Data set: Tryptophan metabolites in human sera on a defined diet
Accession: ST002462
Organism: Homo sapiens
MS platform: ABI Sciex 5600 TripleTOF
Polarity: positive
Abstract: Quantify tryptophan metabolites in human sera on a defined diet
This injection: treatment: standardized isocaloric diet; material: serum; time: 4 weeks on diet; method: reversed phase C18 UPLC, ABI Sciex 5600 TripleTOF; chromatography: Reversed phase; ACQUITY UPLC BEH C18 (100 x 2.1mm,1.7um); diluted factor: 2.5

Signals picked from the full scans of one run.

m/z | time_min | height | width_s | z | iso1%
99.977 | 7.36 | 2.7e2 | 28 | - | -
140.083 | 7.36 | 2.3e2 | 14 | - | -
207.121 | 7.36 | 2.1e2 | 23 | - | -
183.120 | 7.36 | 2.0e2 | 14 | - | -
181.140 | 7.36 | 2.0e2 | 9 | - | -
165.108 | 7.36 | 1.7e2 | 18 | - | -
224.093 | 7.36 | 1.6e2 | 14 | - | -
184.903 | 7.36 | 1.6e2 | 16 | - | -
163.091 | 7.36 | 1.5e2 | 14 | - | -
225.141 | 7.36 | 1.2e2 | 14 | - | -
203.167 | 7.36 | 1.2e2 | 28 | - | -
274.199 | 7.36 | 1.1e2 | 53 | - | -
113.043 | 7.36 | 1.1e2 | 67 | - | -
145.066 | 7.36 | 1.1e2 | 21 | - | -
301.109 | 7.36 | 9.9e1 | 16 | - | -
124.050 | 7.36 | 7.3e1 | 21 | - | -
135.056 | 7.36 | 6.6e1 | 51 | - | -
155.018 | 7.36 | 6.1e1 | 97 | - | -
96.052 | 7.36 | 5.2e1 | 46 | - | -
155.121 | 7.40 | 7.3e2 | 11 | 1 | 20
139.020 | 7.40 | 2.4e2 | 11 | - | -
135.092 | 7.40 | 2.3e2 | 9 | - | -
213.133 | 7.40 | 1.2e2 | 21 | - | -
305.190 | 7.40 | 7.9e1 | 34 | - | -
181.068 | 7.40 | 5.5e1 | 28 | - | -
97.109 | 7.44 | 7.2e2 | 9 | - | -
344.134 | 7.44 | 4.0e2 | 11 | - | -
153.106 | 7.44 | 3.4e2 | 11 | - | -
107.095 | 7.44 | 2.7e2 | 11 | - | -
143.120 | 7.44 | 2.6e2 | 11 | - | -
239.155 | 7.44 | 2.0e2 | 11 | - | -
111.090 | 7.44 | 1.9e2 | 23 | - | -
295.187 | 7.48 | 1.2e2 | 23 | - | -
223.157 | 7.48 | 8.2e1 | 32 | - | -
101.068 | 7.51 | 6.8e2 | 12 | - | -
111.054 | 7.51 | 6.3e2 | 14 | - | -
277.135 | 7.51 | 4.1e2 | 12 | - | -
83.055 | 7.51 | 2.8e2 | 12 | - | -
289.092 | 7.51 | 2.5e2 | 12 | - | -
293.172 | 7.55 | 5.9e2 | 14 | - | -
